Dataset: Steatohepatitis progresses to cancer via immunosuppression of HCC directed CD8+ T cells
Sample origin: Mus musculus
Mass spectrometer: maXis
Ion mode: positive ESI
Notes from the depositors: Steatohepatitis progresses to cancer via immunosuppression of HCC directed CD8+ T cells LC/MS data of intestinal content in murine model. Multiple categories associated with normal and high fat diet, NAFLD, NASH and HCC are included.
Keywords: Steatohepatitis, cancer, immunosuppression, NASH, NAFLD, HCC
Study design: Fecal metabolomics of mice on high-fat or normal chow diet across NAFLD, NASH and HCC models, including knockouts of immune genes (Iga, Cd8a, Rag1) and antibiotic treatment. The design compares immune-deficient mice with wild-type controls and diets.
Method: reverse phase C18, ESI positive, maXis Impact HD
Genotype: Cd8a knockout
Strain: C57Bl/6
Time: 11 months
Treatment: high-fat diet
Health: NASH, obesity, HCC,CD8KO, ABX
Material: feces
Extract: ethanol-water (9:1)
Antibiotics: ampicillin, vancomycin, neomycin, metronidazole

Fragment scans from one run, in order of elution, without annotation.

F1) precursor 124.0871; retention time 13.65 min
83.0619(1.75%)
124.0878(100.00%)

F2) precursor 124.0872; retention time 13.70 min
92.0586(2.39%)
124.0868(100.00%)

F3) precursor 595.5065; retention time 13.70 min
95.0844(1.30%)
115.0764(2.04%)
133.9941(1.17%)
170.1326(2.78%)
171.0132(1.98%)
225.1127(1.61%)
230.0805(1.61%)
234.2368(1.24%)
265.2782(1.98%)
273.1882(1.73%)
281.2213(1.55%)
302.2152(1.61%)
309.3375(2.10%)
310.3042(1.24%)
312.3225(1.11%)
344.7970(1.42%)
426.3447(1.48%)
437.1143(2.17%)
447.4532(1.36%)
488.7658(1.30%)
521.4843(1.67%)
530.5160(1.17%)
533.9831(1.30%)
557.5273(2.10%)
574.5201(2.17%)
575.5422(5.13%)
576.5281(1.11%)
576.5811(1.36%)
578.4904(1.55%)
592.2759(1.11%)
592.4986(1.17%)
593.3170(2.35%)
593.4339(2.97%)
593.4878(4.27%)
593.9051(2.10%)
595.5048(100.00%)

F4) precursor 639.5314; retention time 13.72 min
330.2544(8.15%)
331.2558(3.26%)
636.5319(4.48%)
637.5149(100.00%)
639.5298(86.33%)

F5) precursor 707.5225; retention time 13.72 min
132.1016(5.89%)
158.9585(6.10%)
175.1013(6.30%)
184.0688(5.49%)
187.0770(4.47%)
219.1755(6.30%)
229.1871(4.27%)
266.0559(6.71%)
293.2224(6.71%)
305.2849(4.27%)
309.1322(4.88%)
344.8940(7.32%)
374.1025(7.52%)
449.3541(4.27%)
451.2773(4.68%)
471.3447(8.33%)
472.3557(5.89%)
501.0550(5.29%)
513.3362(4.68%)
513.3956(4.47%)
535.2316(4.68%)
568.3939(6.10%)
623.0337(5.29%)
627.1579(5.08%)
637.5114(38.40%)
638.5269(8.13%)
639.5267(13.01%)
640.5178(5.69%)
640.7628(5.08%)
640.8092(6.10%)
663.5300(5.69%)
704.6019(14.83%)
705.4658(5.69%)
705.4923(5.89%)
705.6075(5.08%)
707.5241(100.00%)

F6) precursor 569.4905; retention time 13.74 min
113.1103(2.39%)
139.1091(4.35%)
161.0094(3.51%)
162.9962(3.23%)
249.1830(2.53%)
269.2995(3.65%)
271.9181(2.39%)
277.2529(3.65%)
300.2894(6.32%)
313.1974(3.65%)
338.3320(4.50%)
362.9295(5.06%)
364.3283(3.37%)
388.1219(3.65%)
389.3474(2.67%)
403.0002(2.25%)
404.1006(5.34%)
420.3437(2.39%)
435.2893(3.79%)
450.3324(3.93%)
484.4428(2.67%)
504.4902(2.53%)
526.0148(2.95%)
527.2583(1.83%)
527.4052(2.67%)
532.4973(2.95%)
561.4838(2.81%)
567.3666(3.23%)
567.4654(6.88%)
567.5311(1.83%)
569.4944(100.00%)

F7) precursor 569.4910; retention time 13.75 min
83.0871(4.06%)
95.0815(3.96%)
135.1210(3.85%)
137.1351(2.39%)
157.8291(2.50%)
175.0703(2.91%)
211.0969(2.71%)
216.9187(2.29%)
226.9545(1.66%)
231.2150(2.19%)
258.1583(2.60%)
283.2834(1.77%)
285.2940(1.87%)
300.2891(4.58%)
301.3032(2.29%)
303.1541(1.87%)
310.3040(4.16%)
312.3188(2.39%)
329.2501(2.39%)
366.3002(1.77%)
409.2794(2.60%)
415.9314(3.64%)
436.0770(2.08%)
447.3004(3.02%)
478.5378(1.56%)
503.4889(6.56%)
509.1576(3.02%)
509.5778(1.77%)
521.1058(2.60%)
531.5194(1.98%)
553.3558(1.98%)
566.3060(2.60%)
566.3885(3.85%)
566.4418(2.29%)
567.4380(6.45%)
569.4923(100.00%)

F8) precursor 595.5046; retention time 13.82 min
120.0843(1.73%)
137.1319(0.79%)
140.0701(1.13%)
181.0853(0.98%)
264.2747(0.94%)
293.3024(1.28%)
298.2647(0.86%)
311.3073(1.16%)
317.0893(0.83%)
335.2040(1.20%)
407.2664(0.86%)
422.2246(0.90%)
433.2869(1.43%)
511.6926(0.94%)
529.2894(0.94%)
531.4322(0.83%)
533.5995(0.98%)
546.4866(0.90%)
547.5237(1.28%)
559.8666(1.43%)
563.1488(0.83%)
575.5355(1.84%)
576.5264(1.20%)
576.5579(1.20%)
583.9890(1.35%)
587.2719(0.79%)
592.4075(1.65%)
593.4263(0.79%)
593.4901(1.43%)
593.6778(1.24%)
595.5059(100.00%)

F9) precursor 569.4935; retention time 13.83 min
195.8041(4.37%)
207.2113(3.88%)
225.1866(4.53%)
227.1092(2.59%)
239.2441(3.40%)
255.0617(3.07%)
264.2729(2.10%)
282.2698(3.72%)
283.2782(9.55%)
310.3257(4.05%)
312.2950(3.56%)
335.2044(3.88%)
360.2538(6.15%)
380.2503(4.53%)
384.3550(3.56%)
430.8992(2.43%)
468.3625(3.40%)
490.9787(2.43%)
503.4109(3.07%)
503.4479(2.91%)
504.4922(3.07%)
525.3740(2.75%)
550.5219(3.23%)
553.5700(3.56%)
555.5108(4.21%)
562.4507(2.59%)
567.4734(4.69%)
567.5661(3.23%)
569.4916(100.00%)

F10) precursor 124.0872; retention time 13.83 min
122.8367(3.75%)
123.0584(4.10%)
123.0921(32.91%)
124.0394(6.09%)
124.0876(100.00%)

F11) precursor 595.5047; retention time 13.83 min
92.0593(1.05%)
192.9665(0.81%)
226.9469(0.60%)
252.2722(0.66%)
265.2574(0.78%)
280.2678(0.90%)
310.3195(0.66%)
310.3409(0.69%)
311.3286(0.72%)
355.0722(1.08%)
361.3309(0.69%)
388.0968(0.66%)
393.1414(0.66%)
398.3454(0.57%)
428.9185(1.20%)
466.1899(1.23%)
471.0856(1.14%)
503.2837(0.63%)
512.2897(0.75%)
528.4681(0.78%)
529.4548(0.69%)
529.4906(1.02%)
544.4537(0.81%)
575.5263(1.55%)
575.5432(1.55%)
576.5579(1.02%)
579.7112(0.60%)
593.3597(1.08%)
593.4152(0.93%)
593.4931(2.06%)
593.5443(1.58%)
595.5051(100.00%)

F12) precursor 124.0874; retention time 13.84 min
84.0558(2.10%)
124.0872(100.00%)

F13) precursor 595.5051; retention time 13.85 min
83.0892(0.73%)
121.1048(0.61%)
123.1185(0.63%)
136.1251(0.63%)
201.1571(0.83%)
264.2345(0.63%)
266.2508(0.63%)
292.8471(0.78%)
300.2855(0.53%)
312.2745(0.56%)
320.1004(0.51%)
324.9390(0.94%)
346.2413(0.99%)
380.1203(0.66%)
389.1807(0.66%)
395.3116(0.68%)
399.2816(0.56%)
443.0548(0.66%)
511.2821(0.61%)
529.4838(0.73%)
529.5157(0.51%)
531.1686(0.99%)
573.8545(0.68%)
574.5239(0.56%)
575.5472(1.75%)
576.5555(0.99%)
577.5523(0.94%)
579.1501(0.73%)
593.0052(0.58%)
593.4049(0.68%)
593.4985(2.33%)
593.6055(0.63%)
595.5043(100.00%)

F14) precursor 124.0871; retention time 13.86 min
83.0597(3.11%)
124.0873(100.00%)

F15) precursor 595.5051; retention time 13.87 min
125.1349(0.72%)
201.1561(0.80%)
226.9456(0.62%)
265.2505(1.17%)
266.0958(0.65%)
268.2697(0.70%)
282.2844(0.52%)
298.1520(0.57%)
312.2959(0.60%)
352.8463(0.77%)
357.0587(0.72%)
368.1451(0.72%)
372.1587(0.72%)
400.9932(0.60%)
436.9516(0.70%)
484.4307(0.57%)
512.7862(0.70%)
529.4933(0.77%)
531.5131(0.70%)
546.7767(0.80%)
552.0504(0.62%)
575.5349(0.87%)
576.5378(1.47%)
577.5609(0.62%)
579.1482(0.70%)
579.3873(0.62%)
592.5042(0.82%)
593.4430(1.45%)
593.6499(1.42%)
595.5070(100.00%)

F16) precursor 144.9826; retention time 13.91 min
121.9665(100.00%)
123.9651(16.38%)
131.9628(23.34%)
144.9804(67.43%)

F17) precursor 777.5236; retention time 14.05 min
155.0870(5.47%)
158.9637(4.38%)
299.0667(9.67%)
305.8667(4.20%)
313.7665(3.65%)
366.7460(6.20%)
371.2394(4.56%)
471.3293(6.20%)
472.3513(4.20%)
496.3225(4.20%)
502.4301(6.20%)
507.0193(3.65%)
557.0488(3.83%)
557.4590(4.75%)
581.9005(4.38%)
637.5277(5.11%)
639.5172(3.83%)
640.5125(3.65%)
643.5518(5.47%)
693.9703(4.56%)
706.8854(4.02%)
708.1264(6.02%)
709.5375(100.00%)
710.5474(38.87%)
711.5021(9.12%)
711.5424(11.32%)
721.5013(8.94%)
730.9881(3.83%)
732.5267(5.84%)
758.5025(4.75%)
773.5763(8.94%)
774.5270(4.20%)
774.6048(6.57%)
775.4158(4.75%)
775.5494(4.75%)
775.6254(8.03%)

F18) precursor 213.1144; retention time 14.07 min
153.1635(17.92%)
203.9629(8.96%)
213.1114(100.00%)

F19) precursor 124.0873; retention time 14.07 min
123.0943(17.20%)
123.9659(2.64%)
124.0874(100.00%)

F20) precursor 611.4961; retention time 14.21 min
180.1772(6.31%)
198.1099(6.06%)
226.9557(4.80%)
227.1932(5.55%)
239.0901(7.07%)
263.2448(7.32%)
268.2687(4.54%)
281.1750(4.54%)
285.0149(7.07%)
286.3202(6.57%)
300.0545(8.84%)
305.2433(5.30%)
329.2405(26.27%)
330.2012(5.81%)
331.2602(15.91%)
353.3393(6.31%)
355.0772(8.33%)
443.3711(4.80%)
474.0948(5.05%)
492.5342(7.07%)
513.2561(6.57%)
514.4157(5.30%)
545.5161(4.80%)
560.9704(4.80%)
565.5605(7.07%)
581.1552(4.54%)
605.4622(5.05%)
607.9008(11.61%)
608.1475(7.57%)
608.1854(6.57%)
608.2437(10.61%)
608.4141(14.39%)
608.4671(4.54%)
608.6472(6.57%)
609.5099(8.33%)
611.4993(100.00%)

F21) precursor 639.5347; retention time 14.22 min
87.0421(1.24%)
108.0881(1.10%)
117.0842(1.10%)
124.0860(1.10%)
165.1570(0.92%)
180.1122(1.56%)
273.1811(0.92%)
283.2649(1.01%)
328.2429(1.19%)
330.2510(3.57%)
332.2673(2.06%)
333.2668(2.34%)
339.2166(0.92%)
348.8502(1.33%)
364.2451(1.05%)
399.3386(0.96%)
431.2401(1.24%)
493.7253(1.05%)
536.5851(1.15%)
539.1235(0.92%)
572.5331(1.10%)
576.5369(0.96%)
596.9944(1.56%)
636.1367(0.96%)
636.5301(1.51%)
637.1671(1.83%)
637.2213(1.70%)
637.5205(41.60%)
639.5317(100.00%)

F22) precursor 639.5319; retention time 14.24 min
180.1009(1.04%)
224.1700(1.31%)
275.1582(0.91%)
288.2903(1.09%)
319.0544(1.59%)
330.2436(2.67%)
331.2566(1.81%)
332.1161(0.95%)
358.2731(1.63%)
379.2848(1.09%)
380.2493(1.09%)
381.3417(1.18%)
382.3243(1.45%)
393.1837(0.95%)
458.2910(1.27%)
466.3830(0.95%)
471.1751(1.13%)
529.4918(1.04%)
538.3309(1.09%)
545.3577(1.04%)
570.0134(1.50%)
571.4835(0.91%)
583.3694(0.95%)
603.4413(1.22%)
622.3216(0.91%)
632.7211(0.86%)
636.4808(1.36%)
636.5829(1.77%)
636.7423(1.50%)
637.1625(0.95%)
637.5162(29.05%)
639.5320(100.00%)

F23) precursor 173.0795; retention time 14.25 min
172.0759(18.91%)
172.1395(13.45%)
173.0774(100.00%)

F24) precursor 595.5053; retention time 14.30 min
85.0659(3.49%)
117.0888(2.95%)
154.1323(2.01%)
158.9636(1.61%)
226.9539(2.82%)
282.3152(2.28%)
299.0672(4.82%)
328.3190(4.02%)
342.0338(2.28%)
399.0794(6.84%)
459.2943(3.22%)
484.4107(1.88%)
506.5686(2.41%)
525.2685(3.08%)
552.9949(2.95%)
575.0579(1.47%)
577.5474(3.22%)
587.0354(2.01%)
589.2140(1.74%)
593.4077(9.38%)
593.4841(3.89%)
595.5060(100.00%)

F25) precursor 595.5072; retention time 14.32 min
101.0710(3.91%)
123.1134(2.23%)
133.0655(2.79%)
133.1017(2.23%)
149.1293(1.56%)
212.0913(2.46%)
225.0818(2.12%)
247.0067(2.12%)
258.7839(1.67%)
263.0114(2.79%)
268.2982(1.79%)
273.9783(2.23%)
354.3330(3.79%)
362.1820(1.34%)
365.1506(2.46%)
394.0963(2.12%)
447.2807(1.90%)
453.4466(2.12%)
457.1054(3.12%)
484.4224(2.90%)
501.5034(2.23%)
538.6006(1.67%)
557.9794(2.57%)
573.8914(2.79%)
575.5386(2.01%)
580.5592(1.67%)
583.2041(2.23%)
587.5660(2.23%)
590.7382(1.45%)
592.3796(2.79%)
592.5221(2.79%)
593.4092(3.57%)
593.4822(1.34%)
593.8738(2.34%)
595.5045(100.00%)

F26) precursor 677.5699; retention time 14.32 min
101.0715(7.29%)
215.1222(1.94%)
261.1311(1.82%)
293.1811(5.58%)
321.2853(1.94%)
325.1374(2.39%)
404.9137(2.28%)
525.3564(6.95%)
534.1866(2.39%)
555.3656(3.53%)
611.4874(1.82%)
613.3359(2.51%)
613.5325(2.39%)
614.5197(2.16%)
646.2584(2.39%)
659.6857(2.51%)
661.0491(2.16%)
661.4702(1.94%)
665.9531(3.53%)
674.5642(2.28%)
675.0200(3.99%)
675.2546(2.51%)
675.5676(2.85%)
675.9900(2.73%)
677.5701(100.00%)

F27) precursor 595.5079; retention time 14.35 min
101.0703(4.91%)
123.1175(2.95%)
135.1197(2.78%)
143.1439(3.76%)
189.0499(2.95%)
211.0233(5.08%)
255.2911(5.24%)
269.3016(3.93%)
309.3268(3.76%)
318.7387(2.62%)
323.3344(4.25%)
326.0786(4.42%)
329.3268(3.11%)
351.0439(2.95%)
420.3686(4.58%)
433.3961(2.95%)
480.3120(2.13%)
525.3761(2.13%)
536.5788(2.78%)
556.2385(3.60%)
558.5245(2.62%)
578.9631(3.44%)
581.0792(3.76%)
585.1811(3.11%)
592.4706(2.95%)
593.3096(3.76%)
593.4001(2.13%)
593.4914(2.62%)
593.6531(6.22%)
593.7485(2.62%)
593.8334(7.69%)
595.5060(100.00%)

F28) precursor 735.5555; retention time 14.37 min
81.0701(4.03%)
133.0986(3.11%)
176.1412(6.77%)
241.0223(3.30%)
255.1943(3.66%)
256.2054(3.30%)
259.2408(4.39%)
273.1801(6.59%)
296.2237(3.48%)
311.8810(6.04%)
331.2628(4.94%)
344.2234(3.66%)
409.2652(5.31%)
412.0172(3.48%)
419.6761(3.30%)
453.3557(5.13%)
497.3566(7.69%)
498.3648(5.13%)
499.3755(7.14%)
537.4078(10.07%)
592.5546(3.66%)
597.0031(2.93%)
665.5855(2.75%)
670.5270(7.51%)
670.5833(4.39%)
681.5543(5.31%)
722.2052(4.03%)
732.0257(6.77%)
732.5347(6.23%)
732.6635(2.93%)
733.4887(4.21%)
733.5315(4.76%)
733.5746(2.93%)
733.6197(3.30%)
735.5489(100.00%)

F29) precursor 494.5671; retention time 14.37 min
90.9775(8.92%)
157.1024(5.02%)
191.0667(5.20%)
226.9552(3.72%)
237.1152(4.09%)
242.2855(3.53%)
289.9541(2.42%)
311.0522(3.16%)
354.0749(3.16%)
356.9773(5.39%)
437.1342(3.16%)
451.3185(4.65%)
453.3242(2.23%)
489.5644(4.28%)
491.2815(4.09%)
492.1446(4.09%)
492.2906(2.23%)
492.5119(8.92%)
492.5421(4.09%)
494.5673(100.00%)

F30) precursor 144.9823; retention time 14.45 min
118.9739(6.25%)
121.8449(4.35%)
121.9642(100.00%)
122.0247(3.81%)
122.9726(4.89%)
123.9621(12.77%)
131.9613(22.56%)
132.9663(8.70%)
144.9862(58.69%)

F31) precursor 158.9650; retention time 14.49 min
90.9769(100.00%)

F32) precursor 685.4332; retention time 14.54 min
95.0868(2.39%)
156.0912(2.29%)
175.1344(2.29%)
285.9927(1.99%)
301.2078(4.38%)
308.1158(1.99%)
312.0450(3.09%)
344.9047(2.49%)
346.2433(7.17%)
369.3514(2.79%)
381.3526(3.19%)
409.2708(2.59%)
415.9278(3.19%)
454.2936(3.78%)
459.9625(3.39%)
466.2649(3.69%)
473.9890(2.29%)
499.9049(2.09%)
544.3689(2.79%)
583.4028(2.49%)
583.8632(2.39%)
583.9001(3.78%)
595.6121(2.19%)
614.9195(2.19%)
615.2923(2.59%)
617.5372(2.19%)
641.4319(2.59%)
681.5445(1.99%)
683.5740(3.49%)
685.4382(100.00%)

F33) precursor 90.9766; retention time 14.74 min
88.0051(83.89%)
89.0018(100.00%)

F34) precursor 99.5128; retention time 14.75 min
85.9466(8.20%)
87.0048(19.87%)
88.0057(8.51%)
89.0017(15.77%)
92.9457(10.10%)
96.0104(13.24%)
97.0093(100.00%)
98.0080(17.98%)

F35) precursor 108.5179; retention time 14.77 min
86.0045(11.74%)
87.0044(100.00%)
87.0557(10.80%)
96.0107(32.86%)
97.0058(15.97%)
99.0059(5.16%)
105.0129(6.57%)
106.0171(14.55%)
107.0093(11.74%)

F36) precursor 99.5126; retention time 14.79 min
77.9982(10.29%)
79.0006(9.67%)
87.0032(55.76%)
88.0052(42.60%)
89.0048(15.01%)
90.9475(14.20%)
91.0066(8.03%)
96.0087(53.91%)
97.0096(100.00%)
97.0757(5.97%)
98.0089(11.11%)

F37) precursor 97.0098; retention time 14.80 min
78.0007(26.17%)
86.0061(10.16%)
87.0037(100.00%)
95.0131(10.94%)
97.0115(10.55%)

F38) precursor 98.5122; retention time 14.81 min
77.0009(3.60%)
77.9978(9.01%)
86.0085(9.01%)
87.0038(100.00%)
88.0046(3.22%)
90.9469(2.57%)
95.9746(2.96%)
96.0097(90.72%)
96.0803(4.63%)
97.0116(3.34%)

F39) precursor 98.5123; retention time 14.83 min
77.9931(4.09%)
78.0040(6.54%)
82.9974(2.59%)
86.0069(14.17%)
86.9368(5.72%)
87.0041(91.55%)
87.9838(5.31%)
88.0056(4.90%)
90.9477(8.99%)
95.0145(7.22%)
96.0097(100.00%)
97.0101(8.31%)

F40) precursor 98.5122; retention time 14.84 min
77.9986(8.28%)
86.0056(3.72%)
86.9501(2.28%)
87.0042(100.00%)
87.0481(3.31%)
88.0052(5.31%)
90.9480(6.48%)
91.9869(2.35%)
95.0112(5.93%)
96.0103(82.42%)
96.1272(2.48%)
